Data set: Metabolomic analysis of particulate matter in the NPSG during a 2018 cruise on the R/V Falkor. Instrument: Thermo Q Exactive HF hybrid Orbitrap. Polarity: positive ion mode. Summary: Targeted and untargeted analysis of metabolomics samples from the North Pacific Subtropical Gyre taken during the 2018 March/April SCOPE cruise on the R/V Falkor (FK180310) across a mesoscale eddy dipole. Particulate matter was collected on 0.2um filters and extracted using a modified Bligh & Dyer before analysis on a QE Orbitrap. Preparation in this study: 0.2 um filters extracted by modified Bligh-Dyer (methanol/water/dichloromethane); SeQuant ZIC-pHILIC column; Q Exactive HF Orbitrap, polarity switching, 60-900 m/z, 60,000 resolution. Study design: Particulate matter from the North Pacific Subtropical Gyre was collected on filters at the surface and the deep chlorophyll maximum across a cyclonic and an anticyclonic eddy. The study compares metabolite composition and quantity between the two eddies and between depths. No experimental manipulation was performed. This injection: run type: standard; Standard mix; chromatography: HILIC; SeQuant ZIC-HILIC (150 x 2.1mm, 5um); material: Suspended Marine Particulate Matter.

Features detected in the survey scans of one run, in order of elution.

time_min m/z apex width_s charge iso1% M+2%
2.71 236.149 5.0e4 6 - - -
2.71 282.119 4.8e4 10 - - -
2.71 378.249 4.7e4 7 - - -
2.71 396.223 4.5e4 11 - - -
2.71 269.987 4.4e4 8 - - -
2.72 127.050 1.6e5 31 - - -
2.72 354.051 7.3e4 56 - - -
2.72 168.096 6.6e4 26 - - -
2.72 310.186 6.0e4 27 - - -
2.72 107.050 5.1e4 22 - - -
2.72 318.154 4.2e4 5 - - -
2.74 95.049 7.2e4 12 - - -
2.74 229.107 5.8e4 24 - - -
2.74 235.098 5.4e4 13 - - -
2.74 79.022 5.0e4 9 - - -
2.74 316.212 4.8e4 11 - - -
2.74 88.040 4.4e4 14 - - -
2.74 240.142 4.4e4 6 - - -
2.74 311.147 4.1e4 6 - - -
2.75 294.951 7.4e4 93 - - -
2.75 131.075 6.1e4 8 - - -
2.75 222.149 6.1e4 38 - - -
2.75 390.212 4.9e4 17 - - -
2.75 85.077 4.2e4 9 - - -
2.77 249.083 1.0e5 20 - - -
2.77 98.069 5.6e4 12 - - -
2.77 199.133 5.3e4 26 - - -
2.77 202.108 4.5e4 8 - - -
2.80 151.148 5.5e4 13 - - -
2.80 230.039 4.9e4 11 - - -
2.85 113.096 4.4e4 17 - - -
2.85 73.077 4.1e4 6 - - -
2.86 313.164 6.4e4 24 - - -
2.86 308.206 6.2e4 31 - - -
2.86 183.138 5.6e4 17 - - -
2.86 187.144 5.6e4 23 - - -
2.86 211.096 5.3e4 24 - - -
2.86 251.127 5.3e4 11 - - -
2.86 325.201 5.2e4 17 - - -
2.88 299.148 6.1e4 31 - - -
2.88 343.174 5.6e4 24 - - -
2.88 246.134 4.9e4 23 - - -
2.88 346.186 4.8e4 11 - - -
2.88 250.093 4.5e4 8 - - -
2.89 102.022 5.4e4 17 - - -
2.91 189.113 5.5e4 8 - - -
2.91 148.087 4.8e4 22 - - -
2.94 123.067 1.7e5 21 - - -
2.94 197.154 8.0e4 189 - - -
2.94 313.996 7.8e4 23 - - -
2.94 105.045 6.8e4 32 - - -
2.94 214.077 4.8e4 7 - - -
2.95 179.143 6.4e4 12 - - -
2.97 283.115 6.3e4 18 - - -
2.97 390.249 5.4e4 30 - - -
2.98 334.186 2.9e5 335 - - -
2.98 215.128 1.5e5 459 - - -
2.98 414.989 9.1e4 34 - - -
2.98 180.138 8.7e4 32 - - -
2.98 170.089 7.9e4 398 - - -
2.98 240.142 7.0e4 23 - - -
2.98 314.908 5.6e4 5 - - -
3.00 400.058 2.7e5 24 - - -
3.00 533.800 1.6e5 19 - - -
3.00 140.082 1.1e5 45 - - -
3.00 124.037 7.7e4 6 - - -
3.00 149.013 7.4e4 28 - - -
3.00 278.211 7.3e4 58 - - -
3.00 132.965 7.2e4 14 - - -
3.00 334.222 7.1e4 39 - - -
3.00 285.132 6.3e4 23 - - -
3.00 115.123 5.9e4 5 - - -
3.00 339.920 5.6e4 7 - - -
3.01 456.884 2.1e5 26 - - -
3.01 135.054 1.2e5 21 - - -
3.01 545.817 1.2e5 17 - - -
3.01 420.259 1.1e5 65 - - -
3.01 368.228 1.1e5 38 - - -
3.01 168.991 1.0e5 17 - - -
3.01 332.207 1.0e5 277 - - -
3.01 164.007 1.0e5 22 - - -
3.01 177.127 9.0e4 22 - - -
3.01 408.259 8.6e4 18 - - -
3.01 231.073 8.3e4 20 - - -
3.01 152.057 8.2e4 12 - - -
3.01 394.244 8.1e4 212 - - -
3.01 341.196 6.9e4 175 - - -
3.01 149.941 6.8e4 13 - - -
3.01 118.123 6.0e4 7 - - -
3.01 243.207 5.9e4 9 - - -
3.01 341.157 5.3e4 25 - - -
3.03 229.049 2.1e5 20 - - -
3.03 94.547 2.1e5 10 - - -
3.03 248.149 2.0e5 373 - - -
3.03 236.910 1.7e5 20 - - -
3.03 531.801 1.3e5 23 - - -
3.03 339.874 1.2e5 18 - - -
3.03 274.165 1.1e5 411 - - -
3.03 406.243 1.0e5 30 - - -
3.03 212.897 8.6e4 17 - - -
3.03 370.964 8.6e4 16 - - -
3.03 158.154 8.3e4 19 - - -
3.03 591.938 8.3e4 15 - - -
3.03 133.051 8.0e4 6 - - -
3.03 223.180 7.6e4 19 - - -
3.03 211.973 7.6e4 19 - - -
3.03 169.050 7.5e4 27 - - -
3.03 343.870 7.1e4 15 - - -
3.03 638.746 7.1e4 5 - - -
3.04 504.709 3.0e5 14 - - -
3.04 252.940 2.9e5 17 1 19 29
3.04 145.979 2.5e5 25 - - -
3.04 152.948 1.6e5 21 - - -
3.04 270.075 1.6e5 20 - - -
3.04 149.604 1.4e5 15 - - -
3.04 150.553 1.2e5 11 - - -
3.04 237.148 1.1e5 288 - - -
3.04 209.117 1.1e5 449 - - -
3.04 190.050 1.1e5 38 - - -
3.04 212.061 9.8e4 51 - - -
3.04 396.037 8.0e4 140 - - -
3.04 368.969 7.9e4 12 - - -
3.04 154.123 7.9e4 6 - - -
3.04 450.269 6.4e4 15 - - -
3.04 165.063 5.9e4 16 - - -
3.04 229.107 5.0e4 7 - - -
3.06 503.006 2.9e5 16 - - -
3.06 318.191 2.4e5 393 - - -
3.06 281.821 1.9e5 15 - - -
3.06 500.713 1.9e5 11 - - -
3.06 292.175 1.8e5 434 - - -
3.06 162.009 1.8e5 22 - - -
3.06 108.043 1.5e5 18 - - -
3.06 341.872 1.4e5 16 - - -
3.06 116.118 1.3e5 73 - - -
3.06 312.910 1.1e5 31 - - -
3.06 285.818 1.1e5 17 - - -
3.06 227.315 1.1e5 15 - - -
3.06 280.036 1.1e5 14 - - -
3.06 219.899 9.4e4 17 - - -
3.06 187.004 8.7e4 42 - - -
3.06 636.747 8.7e4 18 - - -
3.06 549.813 8.5e4 16 - - -
3.06 593.937 8.2e4 13 - - -
3.06 100.112 7.3e4 8 - - -
3.06 373.962 7.1e4 5 - - -
3.06 241.009 6.1e4 6 - - -
3.07 417.774 3.0e5 14 - - -
3.07 283.819 2.1e5 15 - - -
3.07 432.889 1.5e5 15 - - -
3.07 506.707 1.4e5 12 - - -
3.07 430.891 1.4e5 11 - - -
3.07 446.865 1.3e5 23 - - -
3.07 329.158 1.0e5 63 - - -
3.07 345.955 1.0e5 13 - - -
3.07 210.899 9.6e4 20 - - -
3.07 147.977 9.5e4 28 - - -
3.07 136.112 8.1e4 381 - - -
3.07 549.128 8.0e4 8 - - -
3.07 397.973 7.2e4 19 - - -
3.07 390.249 6.9e4 5 - - -
3.07 316.175 6.5e4 139 - - -
3.07 443.990 6.1e4 6 - - -
3.07 332.170 6.0e4 10 - - -
3.09 121.966 2.8e5 31 - - -
3.09 458.883 1.8e5 26 - - -
3.09 239.010 1.6e5 15 - - -
3.09 547.815 1.5e5 22 - - -
3.09 196.885 1.3e5 24 - - -
3.09 505.004 1.1e5 24 - - -
3.09 221.897 8.7e4 14 - - -
3.09 372.752 7.5e4 9 - - -
3.09 148.087 7.0e4 10 - - -
3.09 374.217 6.4e4 36 - - -
3.09 152.128 4.8e4 7 - - -
3.11 130.967 1.6e5 25 - - -
3.11 378.212 1.5e5 319 - - -
3.11 88.048 1.2e5 37 - - -
3.11 408.223 1.0e5 113 - - -
3.11 228.015 9.2e4 19 - - -
3.11 269.010 7.8e4 23 - - -
3.11 297.170 6.5e4 41 - - -
3.12 271.154 1.1e5 109 - - -
3.12 593.642 1.0e5 12 - - -
3.12 436.254 8.5e4 90 - - -
3.12 396.223 7.6e4 7 - - -
3.12 129.091 7.5e4 5 - - -
3.12 304.212 6.8e4 23 - - -
3.13 165.008 2.0e5 29 - - -
3.13 535.798 8.8e4 12 - - -
3.13 269.175 8.3e4 140 - - -
3.13 350.181 7.0e4 18 - - -
3.13 500.922 6.8e4 24 - - -
3.15 234.912 2.2e5 20 - - -
3.15 94.040 1.2e5 27 - - -
3.15 356.938 1.0e5 26 - - -
3.15 93.041 9.4e4 140 - - -
3.15 398.994 7.0e4 15 - - -
3.15 313.044 6.8e4 5 - - -
3.15 96.081 6.0e4 8 - - -
3.16 547.147 1.0e5 26 - - -
3.16 605.037 8.6e4 15 - - -
3.16 139.087 7.5e4 137 - - -
3.18 314.031 2.0e5 19 - - -
3.18 563.142 2.0e5 19 - - -
3.18 448.935 9.9e4 13 - - -
3.18 315.105 9.4e4 24 - - -
3.18 117.055 8.5e4 26 - - -
3.18 139.123 8.2e4 138 - - -
3.18 108.081 7.7e4 6 - - -
3.18 196.045 7.5e4 15 - - -
3.18 153.102 7.0e4 11 - - -
3.18 167.154 6.5e4 53 - - -
3.18 326.926 6.4e4 5 - - -
3.18 313.143 6.0e4 16 - - -
3.20 152.084 1.8e5 9 - - -
3.20 358.003 1.6e5 16 - - -
3.20 288.180 1.2e5 317 - - -
3.20 458.111 1.2e5 31 - - -
3.20 237.072 1.2e5 27 - - -
3.20 95.050 1.2e5 14 - - -
3.20 316.029 1.0e5 14 - - -
3.20 311.185 1.0e5 16 - - -
3.20 274.091 9.7e4 14 - - -
3.20 446.936 8.6e4 8 - - -
3.20 299.149 8.5e4 69 - - -
3.20 310.186 7.9e4 31 - - -
3.20 178.123 7.5e4 57 - - -
3.20 698.915 7.2e4 12 - - -
3.20 102.047 6.8e4 18 - - -
3.20 157.170 6.7e4 24 - - -
3.20 107.050 6.1e4 8 - - -
3.21 380.228 2.1e5 178 - - -
3.21 519.051 2.1e5 22 - - -
3.21 609.982 1.8e5 6 - - -
3.21 360.002 1.4e5 14 - - -
3.21 167.071 1.1e5 101 - - -
3.21 215.164 9.8e4 102 - - -
3.21 223.133 9.7e4 149 - - -
3.21 292.139 8.7e4 241 - - -
3.21 187.144 7.9e4 95 - - -
3.21 302.196 7.9e4 225 - - -
3.21 180.138 7.5e4 7 - - -
3.21 231.123 5.9e4 8 - - -
3.21 284.294 5.0e4 14 - - -
3.23 362.217 1.8e5 381 - - -
3.23 607.983 1.5e5 19 - - -
3.23 239.128 1.3e5 302 - - -
3.23 174.055 1.3e5 34 - - -
3.23 364.197 1.1e5 96 - - -
3.23 274.274 1.0e5 81 - - -
3.23 167.007 9.9e4 27 - - -
3.23 273.133 8.3e4 282 - - -
3.23 251.079 8.0e4 17 - - -
3.23 84.045 7.4e4 23 - - -
3.23 341.196 7.0e4 6 - - -
3.23 378.248 6.8e4 8 - - -
3.23 448.254 5.3e4 7 - - -
3.24 144.081 1.8e5 22 - - -
3.24 266.223 1.3e5 73 - - -
3.24 203.139 1.1e5 42 - - -
3.24 152.107 8.1e4 96 - - -
3.24 123.007 7.5e4 87 - - -
3.24 225.207 7.4e4 7 - - -
3.24 190.079 6.2e4 9 - - -
3.24 222.148 4.7e4 4 - - -
3.25 167.120 2.7e5 17 - - -
3.25 411.989 2.7e5 76 - - -
3.25 348.202 1.6e5 282 - - -
3.25 193.122 1.5e5 408 - - -
3.25 220.082 1.2e5 12 - - -
3.25 269.071 1.1e5 21 - - -
3.25 169.122 7.3e4 276 - - -
3.25 210.113 7.3e4 12 - - -
3.25 418.243 7.2e4 38 - - -
3.25 424.254 6.8e4 13 - - -
3.25 183.138 6.8e4 14 - - -
3.25 105.045 6.6e4 5 - - -
3.25 143.070 6.5e4 8 - - -
3.25 196.097 6.3e4 23 - - -
3.27 413.987 1.3e5 51 - - -
3.27 95.049 1.3e5 5 - - -
3.27 257.138 1.1e5 387 - - -
3.27 241.154 1.1e5 224 - - -
3.27 169.133 9.4e4 117 - - -
3.27 168.102 7.3e4 184 - - -
3.27 214.144 5.0e4 11 - - -
3.29 301.165 1.1e5 244 - - -
3.29 245.139 7.1e4 84 - - -
3.30 180.044 9.5e4 31 - - -
3.30 254.087 9.4e4 20 - - -
3.32 283.154 1.1e5 247 - - -
3.32 100.112 8.5e4 329 - - -
3.32 334.222 7.5e4 160 - - -
3.32 280.175 6.6e4 201 - - -
3.32 239.021 6.4e4 28 - - -
3.32 239.164 6.2e4 47 - - -
3.33 87.092 2.9e5 6 - - -
3.33 123.100 2.5e5 364 - - -
3.33 171.102 2.3e5 461 - - -
3.33 181.170 2.1e5 451 - - -
3.33 581.218 1.7e5 11 - - -
3.33 474.156 1.6e5 16 - - -
3.33 113.108 1.6e5 5 - - -
3.33 73.077 1.5e5 8 - - -
3.33 101.071 1.4e5 20 - - -
3.33 376.233 1.3e5 251 - - -
3.33 95.050 1.3e5 20 - - -
3.33 521.050 1.1e5 27 - - -
3.33 285.170 9.9e4 158 - - -
3.33 313.164 7.8e4 182 - - -
3.33 216.123 7.5e4 142 - - -
3.33 278.211 6.9e4 23 - - -
3.33 177.127 6.5e4 14 - - -
3.33 135.067 6.0e4 10 - - -
3.33 154.097 5.8e4 11 - - -
3.33 202.108 5.2e4 8 - - -
3.35 91.030 1.4e5 238 - - -
3.35 135.117 8.8e4 198 - - -
3.35 138.102 6.2e4 5 - - -
3.35 107.049 5.8e4 26 - - -
3.35 315.180 5.5e4 10 - - -
3.36 267.159 1.1e5 234 - - -
3.36 251.128 6.2e4 27 - - -
3.36 227.312 5.9e4 16 - - -
3.36 154.123 5.8e4 6 - - -
3.36 332.170 5.2e4 15 - - -
3.36 318.155 4.4e4 7 - - -
3.38 172.088 1.2e5 12 - - -
3.38 253.143 1.0e5 181 - - -
3.38 229.107 6.5e4 41 - - -
3.38 354.051 5.9e4 8 - - -
3.38 390.249 5.4e4 12 - - -
3.38 129.066 4.8e4 6 - - -
3.39 226.180 1.0e5 224 - - -
3.39 158.027 6.0e4 52 - - -
3.39 396.223 5.9e4 6 - - -
3.39 229.068 5.3e4 16 - - -
3.39 204.087 5.1e4 11 - - -
3.41 123.092 1.5e5 35 - - -
3.42 225.148 5.9e4 86 - - -
3.42 500.922 4.7e4 11 - - -
3.44 103.051 6.8e4 12 - - -
3.44 160.097 5.7e4 13 - - -
3.44 143.067 5.1e4 16 - - -
3.44 311.185 4.8e4 13 - - -
3.45 173.081 6.2e4 9 - - -
3.45 346.186 5.7e4 10 - - -
3.45 153.127 5.1e4 11 - - -
3.45 154.080 4.8e4 11 - - -
3.47 209.154 7.1e4 105 - - -
3.47 370.963 6.9e4 46 - - -
3.47 261.133 6.3e4 206 - - -
3.47 115.123 5.5e4 11 - - -
3.48 241.107 7.4e4 186 - - -
3.48 325.201 6.1e4 7 - - -
3.48 220.118 5.3e4 14 - - -
3.48 450.270 5.3e4 56 - - -
3.48 137.071 4.4e4 7 - - -
3.50 176.092 1.8e5 26 - - -
3.50 217.057 1.4e5 15 - - -
3.50 141.054 6.9e4 23 - - -
3.50 246.134 6.6e4 162 - - -
3.50 352.233 6.3e4 153 - - -
3.50 277.199 6.2e4 26 - - -
3.50 210.112 4.8e4 8 - - -
3.51 125.082 2.6e5 259 - - -
3.51 223.060 9.7e4 32 - - -
3.51 235.068 9.4e4 14 - - -
3.51 172.091 6.5e4 9 - - -
3.51 196.133 5.8e4 10 - - -
3.51 241.003 5.5e4 15 - - -
3.51 337.205 5.3e4 18 - - -
3.51 408.259 5.1e4 15 - - -
3.51 233.149 4.8e4 6 - - -
3.53 272.149 6.1e4 18 - - -
3.53 216.023 5.3e4 10 - - -
3.55 139.050 2.8e5 22 - - -
3.55 273.095 1.5e5 21 - - -
3.55 124.084 1.4e5 433 - - -
3.55 159.065 8.9e4 18 - - -
3.55 284.295 5.2e4 9 - - -
3.55 113.096 4.6e4 13 - - -
3.56 113.035 6.7e4 13 - - -
3.59 93.045 7.0e4 24 - - -
3.59 207.138 4.5e4 11 - - -
3.61 377.145 9.3e4 29 - - -
3.61 167.143 4.9e4 8 - - -
3.61 390.248 4.8e4 8 - - -
3.62 360.201 5.7e4 37 - - -
3.62 221.064 5.5e4 9 - - -
3.62 341.158 4.6e4 12 - - -
3.64 157.086 1.6e5 445 - - -
3.64 194.067 1.0e5 17 - - -
3.64 182.118 9.0e4 44 - - -
3.64 446.865 5.7e4 14 - - -
3.64 108.081 5.2e4 5 - - -
3.64 414.989 4.6e4 13 - - -
3.64 346.186 4.2e4 5 - - -
3.67 95.546 5.0e4 11 - - -
